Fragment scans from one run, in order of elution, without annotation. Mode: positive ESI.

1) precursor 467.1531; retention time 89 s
221.0483 | 106; 223.0940 | 183; 225.0536 | 98; 265.1433 | 103; 267.1206 | 225; 268.9262 | 72; 269.0935 | 145; 287.0846 | 93; 298.0668 | 85; 310.1140 | 106; 451.3747 | 83; 465.1573 | 152; 465.2023 | 116; 467.1535 | 1000

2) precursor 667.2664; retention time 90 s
200.0087 | 94; 209.9680 | 103; 295.0583 | 97; 305.1021 | 108; 327.0752 | 103; 357.1204 | 117; 383.1341 | 108; 431.0851 | 97; 455.1694 | 100; 467.1564 | 1000; 468.1569 | 197; 477.1411 | 108; 532.1293 | 97; 622.0551 | 137

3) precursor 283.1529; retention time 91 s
81.0339 | 53; 127.0415 | 95; 166.0912 | 60; 168.0601 | 58; 187.0622 | 63; 193.0901 | 60; 197.0606 | 63; 209.0589 | 74; 211.0084 | 53; 211.0896 | 72; 241.0395 | 63; 265.2526 | 58; 281.1049 | 98; 283.1510 | 1000

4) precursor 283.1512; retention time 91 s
131.1018 | 93; 146.0495 | 113; 149.0995 | 78; 156.0584 | 81; 191.0713 | 125; 198.0501 | 84; 209.0764 | 87; 212.0995 | 84; 243.0997 | 105; 247.1373 | 84; 251.1243 | 84; 253.0919 | 84; 255.0390 | 81; 283.1554 | 1000

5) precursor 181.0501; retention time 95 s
81.0348 | 90; 85.0270 | 80; 95.0847 | 90; 119.0857 | 93; 123.0839 | 83; 123.1164 | 103; 125.0565 | 96; 140.0493 | 86; 141.0758 | 66; 141.9708 | 103; 147.0485 | 66; 153.0860 | 116; 165.0916 | 73; 181.0518 | 1000

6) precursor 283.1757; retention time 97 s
89.0616 | 794; 99.0444 | 142; 133.0853 | 1000; 134.0887 | 194; 165.1264 | 125; 177.1121 | 298; 178.1170 | 336; 219.0742 | 125; 221.1090 | 134; 229.0667 | 216; 236.0905 | 138; 239.1514 | 181; 247.1360 | 138; 265.1361 | 470

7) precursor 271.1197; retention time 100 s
109.0658 | 53; 147.0811 | 37; 168.0606 | 35; 169.0645 | 68; 184.0747 | 33; 186.0886 | 56; 193.1426 | 34; 209.0719 | 81; 211.0893 | 39; 212.0737 | 45; 213.0725 | 47; 226.0957 | 40; 228.1155 | 134; 271.1196 | 1000

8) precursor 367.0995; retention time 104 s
81.0271 | 66; 137.0572 | 82; 167.0696 | 70; 185.0387 | 60; 189.0507 | 128; 207.0536 | 63; 209.0790 | 107; 211.1075 | 78; 233.0691 | 143; 251.0799 | 235; 277.0971 | 61; 321.1217 | 1000; 322.1277 | 70; 365.1891 | 73

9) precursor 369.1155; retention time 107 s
136.0755 | 73; 137.0601 | 199; 181.0888 | 86; 192.0361 | 107; 209.1533 | 86; 233.0704 | 86; 245.0109 | 89; 259.1050 | 92; 321.1227 | 225; 324.2061 | 162; 349.1787 | 76; 367.1517 | 92; 367.2160 | 89; 369.1196 | 1000

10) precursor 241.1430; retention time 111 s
87.0380 | 78; 91.0532 | 61; 122.0857 | 98; 134.0590 | 67; 147.1272 | 78; 152.0759 | 70; 161.0633 | 64; 163.1138 | 81; 178.0291 | 87; 181.0493 | 84; 183.1045 | 61; 185.0829 | 95; 222.0725 | 75; 241.1465 | 1000

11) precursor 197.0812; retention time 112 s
83.0489 | 27; 86.0971 | 32; 119.0335 | 34; 123.0824 | 33; 125.0601 | 320; 146.0572 | 32; 149.0596 | 87; 151.0397 | 1000; 151.1152 | 29; 152.0450 | 148; 160.9866 | 29; 176.0737 | 31; 179.0703 | 259; 197.0829 | 864

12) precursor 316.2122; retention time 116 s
102.0909 | 760; 123.1183 | 183; 151.0735 | 70; 176.0483 | 96; 183.0665 | 96; 185.0818 | 165; 192.0760 | 85; 197.0837 | 93; 211.0598 | 67; 223.0882 | 64; 251.0930 | 112; 263.0906 | 150; 281.0976 | 157; 316.2101 | 1000

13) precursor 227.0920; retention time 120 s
135.0436 | 112; 151.0391 | 69; 152.0448 | 130; 163.0400 | 103; 166.0630 | 202; 167.0697 | 1000; 168.0730 | 110; 178.0619 | 558; 181.0839 | 125; 183.0646 | 210; 195.0607 | 122; 196.0721 | 102; 209.0803 | 443; 227.0934 | 726

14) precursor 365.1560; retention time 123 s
305.1584 | 169; 306.1630 | 22; 363.1095 | 32; 363.1633 | 1000; 363.2236 | 30; 365.1574 | 913

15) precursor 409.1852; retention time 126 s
137.0611 | 18; 163.0289 | 35; 205.0878 | 17; 209.0783 | 16; 225.1059 | 29; 278.1014 | 19; 320.0874 | 19; 365.1454 | 39; 368.2267 | 129; 391.1953 | 210; 392.2025 | 18; 407.1517 | 25; 407.1881 | 76; 409.1898 | 1000

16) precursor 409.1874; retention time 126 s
83.0830 | 23; 133.0914 | 19; 209.0793 | 43; 221.0794 | 44; 223.0943 | 22; 225.1833 | 21; 261.0599 | 29; 365.1478 | 22; 368.2299 | 156; 391.1935 | 185; 392.1913 | 27; 406.1821 | 27; 407.1848 | 107; 409.1896 | 1000

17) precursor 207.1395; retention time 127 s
85.0283 | 155; 91.0518 | 89; 109.0636 | 71; 109.1049 | 129; 119.0851 | 121; 123.0797 | 140; 123.1182 | 153; 131.0332 | 71; 138.0259 | 79; 149.1055 | 118; 153.0906 | 134; 158.0421 | 71; 191.1059 | 116; 207.1387 | 1000

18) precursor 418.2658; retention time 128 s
87.0441 | 30; 89.0578 | 37; 101.0591 | 37; 133.0829 | 73; 145.0821 | 66; 177.1134 | 61; 189.1143 | 79; 288.0561 | 45; 327.2065 | 39; 357.2125 | 31; 401.2354 | 1000; 402.2404 | 138; 403.2488 | 46; 418.2684 | 113

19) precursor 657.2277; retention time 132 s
108.0401 | 28; 113.0601 | 27; 131.0844 | 27; 149.0994 | 20; 156.0119 | 312; 158.0070 | 33; 177.0914 | 25; 271.0326 | 1000; 272.0340 | 176; 273.0284 | 66; 274.0255 | 26; 336.2135 | 21; 385.2121 | 46; 571.7717 | 22

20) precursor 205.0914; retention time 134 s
103.0225 | 13; 126.0424 | 12; 133.0451 | 11; 139.0522 | 35; 145.0141 | 13; 146.0788 | 11; 161.0649 | 98; 162.0830 | 10; 163.0239 | 27; 169.1211 | 11; 174.0739 | 18; 183.0780 | 180; 189.0409 | 21; 205.0915 | 1000

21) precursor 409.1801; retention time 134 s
106.0292 | 97; 124.0393 | 223; 125.0402 | 22; 141.0534 | 40; 192.0665 | 24; 205.0921 | 70; 211.1332 | 40; 250.0712 | 124; 268.0823 | 74; 293.0608 | 22; 349.1889 | 52; 391.1912 | 39; 407.1886 | 567; 409.1831 | 1000

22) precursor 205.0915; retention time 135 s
89.0613 | 11; 104.0268 | 10; 107.0871 | 10; 139.0520 | 51; 145.0166 | 20; 149.0956 | 12; 161.0137 | 11; 161.0644 | 93; 163.0320 | 35; 181.0396 | 24; 183.0786 | 129; 184.0533 | 11; 189.0408 | 23; 205.0919 | 1000

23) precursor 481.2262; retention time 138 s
143.0711 | 16; 210.0628 | 17; 225.1088 | 25; 249.0973 | 18; 251.1291 | 27; 267.1469 | 18; 268.1620 | 18; 281.1315 | 17; 374.1696 | 17; 423.2233 | 76; 424.2275 | 17; 479.1951 | 21; 479.2421 | 39; 481.2256 | 1000

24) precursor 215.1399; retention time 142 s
81.0683 | 64; 85.0384 | 64; 99.0436 | 106; 109.0644 | 70; 109.0981 | 80; 128.0502 | 60; 137.0971 | 218; 154.1211 | 1000; 155.1091 | 118; 172.1321 | 726; 173.1379 | 114; 179.0926 | 64; 197.1254 | 106; 215.1377 | 922

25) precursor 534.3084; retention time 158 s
89.0589 | 198; 103.0381 | 192; 133.0869 | 153; 147.0663 | 99; 191.0930 | 114; 207.1364 | 108; 235.1173 | 72; 265.1413 | 80; 323.1694 | 83; 481.2620 | 198; 517.2800 | 689; 518.2883 | 177; 519.2696 | 81; 534.3121 | 1000

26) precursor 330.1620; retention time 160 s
89.0568 | 29; 145.0171 | 49; 189.0429 | 30; 212.0811 | 20; 219.0806 | 26; 233.1030 | 24; 237.0904 | 44; 241.0905 | 27; 255.1158 | 23; 263.0842 | 39; 286.1362 | 47; 308.1465 | 115; 311.1282 | 77; 330.1618 | 1000

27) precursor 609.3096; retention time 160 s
133.0616 | 14; 167.0697 | 23; 169.1245 | 15; 181.0490 | 28; 297.1675 | 15; 307.1463 | 28; 330.1602 | 18; 555.3014 | 21; 589.3292 | 17; 591.3312 | 30; 592.2748 | 14; 606.3723 | 22; 607.2374 | 45; 609.3104 | 1000

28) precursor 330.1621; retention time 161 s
89.0581 | 31; 155.1088 | 41; 189.0441 | 43; 189.0826 | 30; 207.0557 | 46; 237.0916 | 40; 241.0865 | 29; 255.1140 | 38; 264.1234 | 27; 286.1356 | 30; 293.1184 | 36; 308.1497 | 115; 311.1225 | 46; 330.1617 | 1000

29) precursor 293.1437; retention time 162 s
89.0601 | 55; 145.0152 | 38; 174.0733 | 147; 189.0402 | 78; 207.0554 | 65; 218.0969 | 50; 233.0694 | 72; 249.1182 | 68; 251.0803 | 132; 271.1305 | 187; 272.1314 | 58; 277.0971 | 74; 291.1228 | 38; 293.1448 | 1000

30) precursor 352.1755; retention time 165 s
89.0589 | 36; 133.0865 | 33; 163.0244 | 14; 167.0653 | 14; 177.1144 | 16; 189.0437 | 15; 207.0552 | 25; 233.1051 | 13; 263.0785 | 22; 277.0940 | 15; 277.1314 | 15; 308.1519 | 19; 330.1630 | 63; 352.1754 | 1000

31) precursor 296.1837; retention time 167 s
80.0543 | 338; 87.0420 | 75; 89.0592 | 1000; 102.0675 | 343; 111.0714 | 71; 124.0810 | 401; 133.0604 | 96; 133.0858 | 769; 134.0918 | 76; 155.0989 | 312; 164.1038 | 76; 168.1061 | 107; 177.1151 | 464; 213.0806 | 67

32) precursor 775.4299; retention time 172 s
89.0592 | 8; 133.0856 | 11; 754.4514 | 11; 755.4584 | 6; 771.4763 | 25; 772.4792 | 17; 775.4297 | 1000

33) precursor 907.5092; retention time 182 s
89.0596 | 10; 133.0847 | 14; 177.1124 | 7; 886.5271 | 8; 903.5565 | 32; 904.5582 | 16; 907.5087 | 1000

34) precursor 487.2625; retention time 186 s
89.0595 | 109; 133.0857 | 90; 177.1127 | 39; 349.1849 | 34; 405.2077 | 26; 437.2341 | 33; 449.2362 | 25; 476.2713 | 159; 476.7737 | 61; 481.2608 | 38; 484.2538 | 348; 484.7550 | 234; 485.2567 | 101; 487.2626 | 1000

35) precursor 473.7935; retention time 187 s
87.0438 | 138; 89.0590 | 1000; 101.0593 | 94; 133.0856 | 898; 145.0871 | 103; 177.1118 | 349; 221.1401 | 84; 236.1456 | 88; 305.1574 | 78; 349.1838 | 115; 393.2166 | 139; 437.2346 | 150; 465.2788 | 222; 465.7831 | 87

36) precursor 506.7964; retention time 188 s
89.0592 | 820; 133.0858 | 915; 177.1128 | 367; 181.0500 | 299; 393.2094 | 169; 437.2364 | 253; 481.2636 | 203; 484.2506 | 157; 487.2947 | 290; 487.7949 | 181; 495.8062 | 140; 498.2850 | 1000; 498.7852 | 626; 499.2875 | 164

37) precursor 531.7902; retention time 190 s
89.0590 | 142; 133.0855 | 141; 177.1114 | 61; 437.2362 | 51; 481.2654 | 55; 520.2975 | 192; 520.8000 | 165; 521.2998 | 75; 525.2903 | 49; 528.2814 | 88; 528.7819 | 322; 529.2829 | 154; 529.7839 | 44; 531.7910 | 1000

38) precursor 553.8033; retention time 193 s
89.0593 | 129; 133.0858 | 137; 177.1132 | 75; 437.2374 | 47; 481.2633 | 54; 493.2607 | 40; 525.2863 | 46; 542.3102 | 227; 542.8122 | 172; 543.3138 | 84; 550.2922 | 147; 550.7961 | 280; 551.2974 | 113; 553.8033 | 1000

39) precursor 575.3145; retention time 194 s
89.0593 | 85; 133.0857 | 78; 177.1118 | 36; 437.2346 | 33; 481.2646 | 24; 525.2861 | 26; 537.2834 | 23; 564.3232 | 180; 564.8269 | 135; 565.3277 | 26; 572.3057 | 285; 572.8089 | 165; 573.3115 | 71; 575.3145 | 1000

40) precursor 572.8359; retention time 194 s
89.0592 | 651; 133.0859 | 555; 177.1127 | 319; 393.2108 | 109; 437.2351 | 120; 481.2602 | 134; 525.2897 | 117; 553.3344 | 163; 553.8344 | 118; 561.8455 | 262; 562.3495 | 204; 564.3240 | 1000; 564.8253 | 696; 565.3266 | 203

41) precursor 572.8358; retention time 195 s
89.0593 | 496; 133.0858 | 605; 177.1127 | 359; 437.2356 | 153; 481.2612 | 149; 525.2895 | 157; 553.3330 | 141; 553.8348 | 132; 561.8452 | 252; 562.3472 | 155; 564.3230 | 1000; 564.8254 | 788; 565.3300 | 189; 569.3165 | 151

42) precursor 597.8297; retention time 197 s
89.0592 | 85; 133.0859 | 95; 177.1129 | 55; 437.2369 | 44; 481.2621 | 54; 525.2880 | 45; 586.3377 | 274; 586.8387 | 150; 587.3390 | 70; 594.3182 | 184; 594.8270 | 231; 595.3317 | 96; 595.8494 | 39; 597.8297 | 1000

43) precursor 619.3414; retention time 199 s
89.0592 | 57; 133.0850 | 63; 177.1124 | 46; 245.9379 | 40; 477.9901 | 47; 540.0042 | 98; 558.0187 | 48; 608.3481 | 205; 608.8527 | 131; 609.3522 | 42; 616.3326 | 194; 616.8519 | 145; 617.3478 | 102; 619.3405 | 1000

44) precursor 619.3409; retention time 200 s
89.0598 | 76; 133.0858 | 108; 177.1131 | 45; 393.9692 | 54; 475.9942 | 38; 477.9869 | 46; 540.0049 | 149; 558.0189 | 64; 608.3499 | 135; 608.8507 | 110; 616.3317 | 203; 616.8450 | 164; 617.3632 | 86; 619.3407 | 1000

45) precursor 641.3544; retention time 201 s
89.0588 | 50; 133.0860 | 92; 177.1138 | 36; 349.1813 | 23; 481.2643 | 23; 525.2873 | 42; 569.3075 | 30; 630.3641 | 167; 630.8624 | 128; 631.3677 | 50; 638.3434 | 237; 638.8632 | 203; 639.3714 | 125; 641.3530 | 1000

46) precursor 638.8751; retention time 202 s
89.0591 | 547; 133.0854 | 1000; 177.1113 | 461; 221.1394 | 114; 569.3085 | 102; 613.3372 | 101; 627.8840 | 248; 628.3913 | 161; 630.3636 | 702; 630.8644 | 560; 636.3992 | 153; 636.8975 | 107; 637.3085 | 245; 638.8662 | 667

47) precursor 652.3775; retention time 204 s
87.0424 | 254; 89.0600 | 1000; 133.0854 | 861; 145.0929 | 141; 177.1122 | 447; 221.1401 | 168; 393.2102 | 216; 437.2314 | 145; 481.2722 | 138; 569.3160 | 164; 649.3188 | 180; 649.9014 | 201; 650.3745 | 165; 652.3774 | 466

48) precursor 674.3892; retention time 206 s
89.0576 | 339; 101.0562 | 124; 133.0869 | 1000; 151.0390 | 201; 177.1087 | 222; 291.1634 | 178; 309.1954 | 124; 525.2886 | 155; 613.3442 | 180; 663.4022 | 192; 671.3751 | 192; 671.9083 | 183; 672.4112 | 244; 674.3865 | 232

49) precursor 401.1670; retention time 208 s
89.0597 | 85; 98.0741 | 61; 133.0837 | 163; 167.0702 | 63; 181.0499 | 63; 217.0866 | 208; 245.1357 | 97; 247.0959 | 100; 330.1076 | 85; 331.1155 | 118; 343.1680 | 64; 351.1185 | 97; 383.1524 | 183; 399.1990 | 1000

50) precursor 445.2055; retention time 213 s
80.0553 | 35; 81.0712 | 21; 89.0589 | 63; 102.0647 | 22; 124.0812 | 73; 133.0857 | 90; 146.0941 | 25; 155.1015 | 28; 177.1116 | 49; 189.1314 | 22; 275.1096 | 40; 387.1966 | 42; 443.2251 | 449; 445.2047 | 1000

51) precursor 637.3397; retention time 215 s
87.0406 | 8; 89.0598 | 17; 133.0859 | 17; 215.1222 | 10; 365.1913 | 9; 367.2066 | 9; 449.2398 | 17; 537.2804 | 9; 562.2897 | 9; 629.3492 | 12; 633.8592 | 14; 634.3690 | 14; 635.3602 | 28; 637.3389 | 1000

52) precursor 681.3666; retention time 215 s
89.0601 | 20; 133.0906 | 28; 177.1099 | 33; 215.1266 | 18; 263.1714 | 13; 279.2110 | 14; 365.0974 | 14; 493.2614 | 26; 619.3417 | 12; 678.3655 | 19; 678.4141 | 18; 679.2392 | 64; 679.3453 | 36; 681.3663 | 1000

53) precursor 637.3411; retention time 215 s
87.0431 | 8; 89.0595 | 18; 133.0845 | 26; 177.1116 | 8; 199.0999 | 6; 309.1674 | 7; 604.3718 | 7; 615.3380 | 7; 629.3588 | 18; 633.8490 | 12; 634.2753 | 8; 634.3475 | 19; 635.3483 | 29; 637.3407 | 1000

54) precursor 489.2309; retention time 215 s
89.0585 | 61; 133.0864 | 28; 137.0590 | 21; 166.0881 | 22; 177.1100 | 22; 221.1196 | 22; 221.1489 | 21; 227.1262 | 23; 232.1338 | 37; 319.1353 | 41; 431.2231 | 53; 486.2674 | 29; 487.2531 | 73; 489.2311 | 1000

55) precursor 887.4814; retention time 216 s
89.0576 | 18; 133.0845 | 15; 139.0720 | 13; 333.1896 | 17; 713.3960 | 16; 825.4876 | 18; 841.4935 | 20; 883.5335 | 48; 884.4470 | 13; 884.5217 | 17; 884.5411 | 20; 885.4434 | 36; 885.4830 | 47; 887.4841 | 1000

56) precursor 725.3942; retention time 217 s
89.0580 | 10; 133.0845 | 26; 177.1107 | 22; 184.0724 | 16; 215.1262 | 16; 216.1319 | 19; 343.1798 | 10; 537.2882 | 19; 679.3846 | 10; 722.3791 | 12; 722.4424 | 15; 722.9496 | 10; 723.3740 | 23; 725.3937 | 1000

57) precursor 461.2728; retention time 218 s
89.0590 | 88; 133.0877 | 18; 157.0895 | 17; 197.1202 | 17; 201.1157 | 27; 269.1059 | 16; 271.1549 | 17; 274.1373 | 16; 347.1647 | 26; 409.2121 | 19; 425.2162 | 16; 446.2640 | 17; 459.2198 | 120; 461.2718 | 1000

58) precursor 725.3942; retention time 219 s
89.0620 | 5; 215.1298 | 6; 537.2899 | 13; 721.4480 | 7; 722.4430 | 18; 722.8898 | 5; 723.3986 | 9; 725.3925 | 1000

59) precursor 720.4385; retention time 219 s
89.0609 | 169; 133.0856 | 161; 197.1168 | 98; 215.1289 | 1000; 216.1293 | 131; 259.1570 | 102; 271.1532 | 91; 303.1826 | 161; 304.1853 | 68; 537.2899 | 99; 699.3761 | 59; 703.4141 | 294; 704.4042 | 95; 720.4357 | 537

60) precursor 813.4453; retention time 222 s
133.0822 | 7; 215.1294 | 15; 216.1314 | 7; 259.1529 | 10; 260.1620 | 7; 625.3488 | 14; 792.4659 | 6; 793.4797 | 6; 809.4479 | 12; 809.4962 | 29; 810.5024 | 12; 811.4599 | 13; 813.4449 | 1000

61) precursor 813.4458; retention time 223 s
133.0863 | 7; 215.1290 | 22; 216.1316 | 10; 625.3375 | 16; 792.4654 | 7; 809.4108 | 7; 809.4902 | 32; 810.4880 | 11; 811.4288 | 8; 811.4824 | 6; 813.4453 | 1000

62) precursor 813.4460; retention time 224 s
133.0878 | 6; 215.1283 | 21; 216.1312 | 11; 625.3418 | 11; 792.4671 | 13; 793.4663 | 6; 809.4937 | 22; 810.4929 | 18; 811.4321 | 6; 811.5006 | 8; 813.4446 | 1000

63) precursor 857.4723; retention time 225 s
89.0599 | 7; 133.0849 | 8; 215.1290 | 12; 216.1318 | 10; 259.1554 | 7; 669.3705 | 8; 670.3660 | 6; 836.4929 | 10; 853.5179 | 43; 854.4379 | 8; 854.5197 | 29; 855.4564 | 12; 855.5242 | 9; 857.4710 | 1000

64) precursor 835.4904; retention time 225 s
89.0587 | 219; 133.0855 | 246; 145.0883 | 72; 177.1132 | 80; 215.1286 | 1000; 216.1297 | 149; 233.1398 | 96; 239.1512 | 75; 259.1559 | 270; 303.1779 | 160; 347.2097 | 92; 817.4763 | 185; 818.4871 | 109; 835.4890 | 565

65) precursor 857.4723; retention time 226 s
89.0585 | 6; 133.0875 | 6; 177.1175 | 7; 215.1294 | 12; 216.1311 | 6; 259.1550 | 6; 669.3691 | 10; 836.4921 | 9; 837.5000 | 5; 853.4537 | 6; 853.5191 | 42; 854.5186 | 29; 855.5208 | 7; 857.4713 | 1000

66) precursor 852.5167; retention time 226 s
89.0582 | 63; 133.0878 | 221; 145.0859 | 55; 177.1133 | 122; 215.1281 | 747; 216.1350 | 37; 259.1558 | 203; 303.1807 | 91; 347.2023 | 78; 669.3736 | 44; 835.4941 | 150; 836.5057 | 98; 850.4634 | 45; 852.5154 | 1000

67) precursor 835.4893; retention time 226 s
89.0584 | 123; 133.0886 | 207; 177.1107 | 87; 197.1188 | 48; 215.1285 | 1000; 216.1315 | 106; 233.1397 | 59; 259.1566 | 175; 303.1798 | 135; 304.1872 | 61; 347.2059 | 65; 391.2331 | 64; 817.4827 | 198; 835.4894 | 478

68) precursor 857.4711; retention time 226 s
133.0880 | 5; 215.1299 | 19; 216.1340 | 6; 669.3686 | 8; 836.4891 | 12; 837.4995 | 5; 853.4250 | 7; 853.5184 | 56; 854.5225 | 23; 855.4406 | 7; 855.5100 | 11; 857.4722 | 1000

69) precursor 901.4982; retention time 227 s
89.0589 | 13; 133.0856 | 12; 215.1275 | 34; 216.1317 | 15; 259.1520 | 7; 713.4009 | 9; 897.5495 | 42; 898.5488 | 12; 899.4996 | 6; 901.4987 | 1000

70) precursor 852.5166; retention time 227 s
89.0576 | 120; 101.0583 | 75; 133.0859 | 218; 145.0835 | 59; 177.1125 | 155; 215.1284 | 945; 216.1296 | 93; 259.1537 | 185; 260.1584 | 73; 303.1790 | 199; 347.2087 | 65; 835.4825 | 137; 849.4086 | 72; 852.5152 | 1000

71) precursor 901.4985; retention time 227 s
89.0598 | 5; 133.0878 | 8; 215.1288 | 31; 216.1319 | 7; 259.1533 | 7; 304.1862 | 5; 713.3964 | 12; 880.5174 | 7; 897.5487 | 58; 898.5507 | 28; 899.4813 | 7; 899.5493 | 13; 901.4983 | 1000

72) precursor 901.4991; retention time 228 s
89.0584 | 12; 133.0877 | 10; 215.1283 | 16; 216.1325 | 6; 713.3889 | 8; 880.5217 | 16; 897.5487 | 45; 898.5500 | 32; 899.4813 | 6; 899.5522 | 11; 901.4976 | 1000

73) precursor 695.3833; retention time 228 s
181.0507 | 12; 184.0753 | 9; 215.1296 | 10; 216.1326 | 13; 260.1620 | 15; 283.1219 | 9; 358.1906 | 11; 507.2820 | 16; 649.3569 | 9; 692.3814 | 17; 692.4224 | 13; 692.4678 | 8; 693.3661 | 15; 695.3834 | 1000

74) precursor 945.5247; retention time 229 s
89.0600 | 5; 133.0842 | 11; 177.1141 | 6; 215.1286 | 27; 216.1330 | 10; 259.1506 | 5; 757.4128 | 11; 924.5447 | 12; 941.4856 | 7; 941.5734 | 84; 942.5707 | 29; 943.5195 | 11; 943.5684 | 11; 945.5240 | 1000

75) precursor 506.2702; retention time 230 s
89.0586 | 87; 125.0963 | 41; 133.0857 | 80; 189.1121 | 42; 215.1287 | 262; 259.1530 | 33; 420.2314 | 39; 486.2760 | 193; 486.7754 | 106; 487.2735 | 36; 503.2659 | 294; 503.7627 | 256; 504.2736 | 97; 506.2698 | 1000

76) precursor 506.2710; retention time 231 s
89.0590 | 75; 125.0971 | 41; 133.0862 | 117; 177.1121 | 63; 189.1102 | 36; 215.1284 | 398; 216.1312 | 43; 259.1531 | 52; 486.2747 | 261; 486.7765 | 130; 503.2657 | 293; 503.7628 | 285; 504.2672 | 88; 506.2696 | 1000

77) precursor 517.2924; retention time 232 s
89.0589 | 437; 125.0948 | 108; 133.0861 | 210; 177.1119 | 152; 189.1109 | 190; 215.1284 | 1000; 259.1561 | 101; 442.2436 | 102; 464.2581 | 94; 497.2947 | 87; 508.2881 | 729; 508.7871 | 382; 509.2900 | 121; 514.2592 | 118

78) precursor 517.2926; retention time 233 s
89.0590 | 254; 125.0972 | 86; 133.0864 | 297; 177.1143 | 123; 189.1125 | 103; 215.1282 | 1000; 216.1310 | 150; 420.2361 | 86; 464.2614 | 93; 497.2954 | 97; 505.8079 | 94; 508.2878 | 611; 508.7879 | 475; 514.2507 | 112

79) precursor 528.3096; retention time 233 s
89.0595 | 327; 121.0752 | 160; 133.0855 | 404; 177.1130 | 218; 189.1128 | 122; 215.1286 | 1000; 216.1320 | 124; 303.1798 | 116; 508.2869 | 387; 508.7872 | 270; 519.3083 | 115; 525.2748 | 469; 525.7759 | 363; 526.2755 | 163

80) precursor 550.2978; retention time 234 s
89.0584 | 49; 133.0848 | 43; 215.1273 | 321; 259.1513 | 29; 303.1844 | 43; 464.2619 | 38; 530.2986 | 149; 530.8046 | 91; 531.3011 | 30; 539.3032 | 48; 547.2918 | 248; 547.7901 | 139; 548.2991 | 88; 550.2969 | 1000

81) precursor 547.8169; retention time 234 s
89.0590 | 141; 121.0752 | 72; 125.0948 | 71; 133.0849 | 233; 189.1128 | 95; 215.1279 | 1000; 259.1562 | 104; 398.2248 | 91; 486.2787 | 83; 527.8211 | 81; 530.3010 | 508; 530.8028 | 383; 539.3019 | 73; 539.8068 | 135

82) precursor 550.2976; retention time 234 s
89.0592 | 97; 133.0853 | 81; 171.1027 | 40; 177.1131 | 38; 215.1285 | 353; 216.1303 | 40; 259.1555 | 43; 530.2999 | 164; 530.8030 | 115; 531.3000 | 42; 547.2897 | 196; 547.7920 | 138; 548.2996 | 74; 550.2970 | 1000

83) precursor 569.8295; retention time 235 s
89.0595 | 255; 133.0855 | 297; 177.1133 | 120; 189.1139 | 124; 215.1288 | 1000; 216.1307 | 108; 229.1395 | 74; 259.1548 | 122; 541.3235 | 88; 550.3381 | 124; 552.3127 | 479; 552.8134 | 245; 553.3217 | 123; 561.3226 | 76

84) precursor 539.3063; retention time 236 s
89.0585 | 345; 121.0737 | 147; 133.0852 | 205; 177.1136 | 148; 199.1357 | 124; 215.1283 | 1000; 303.1802 | 112; 442.2526 | 122; 519.3117 | 131; 530.2963 | 480; 530.8016 | 328; 536.2853 | 166; 537.2968 | 167; 537.3423 | 309

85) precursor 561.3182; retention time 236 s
89.0585 | 324; 133.0854 | 341; 177.1123 | 146; 189.1112 | 191; 215.1284 | 1000; 216.1315 | 129; 259.1530 | 109; 303.1798 | 115; 442.2448 | 123; 486.2661 | 115; 541.3196 | 210; 552.3123 | 684; 552.8144 | 363; 558.2878 | 154

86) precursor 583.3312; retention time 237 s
89.0597 | 229; 125.0954 | 92; 133.0848 | 126; 215.1278 | 1000; 216.1320 | 99; 259.1537 | 137; 303.1815 | 76; 563.3286 | 89; 571.8436 | 101; 574.3252 | 309; 574.8296 | 204; 580.2936 | 121; 580.7982 | 86; 581.2973 | 81

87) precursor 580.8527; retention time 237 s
89.0588 | 235; 125.0955 | 121; 133.0853 | 210; 177.1139 | 119; 215.1281 | 1000; 216.1311 | 96; 259.1566 | 148; 508.2890 | 96; 571.8464 | 96; 574.3264 | 272; 574.8274 | 208; 577.3233 | 119; 578.3171 | 280; 579.3114 | 265

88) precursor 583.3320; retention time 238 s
89.0593 | 239; 133.0854 | 251; 177.1109 | 100; 189.1150 | 127; 215.1286 | 1000; 216.1309 | 214; 259.1539 | 145; 303.1806 | 104; 574.3239 | 400; 574.8245 | 303; 575.3228 | 123; 580.2915 | 137; 581.3127 | 143; 581.3650 | 123

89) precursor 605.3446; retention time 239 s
89.0597 | 185; 125.0959 | 82; 133.0881 | 126; 177.1129 | 94; 215.1286 | 1000; 216.1335 | 78; 259.1505 | 113; 530.3037 | 84; 596.3402 | 260; 596.8405 | 100; 601.8237 | 82; 602.3120 | 189; 602.8203 | 77; 603.3222 | 91

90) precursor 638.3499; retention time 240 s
89.0590 | 63; 133.0858 | 138; 177.1121 | 50; 215.1287 | 278; 216.1313 | 42; 259.1537 | 54; 618.3550 | 87; 618.8531 | 49; 627.3575 | 81; 627.8536 | 39; 635.3461 | 190; 635.8638 | 117; 636.3638 | 167; 638.3482 | 1000

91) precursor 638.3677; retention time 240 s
89.0588 | 240; 121.0760 | 86; 133.0855 | 376; 177.1141 | 157; 215.1287 | 1000; 216.1314 | 128; 259.1536 | 102; 303.1802 | 116; 618.3531 | 216; 618.8538 | 153; 629.3731 | 135; 635.3491 | 330; 635.8661 | 322; 636.3651 | 369
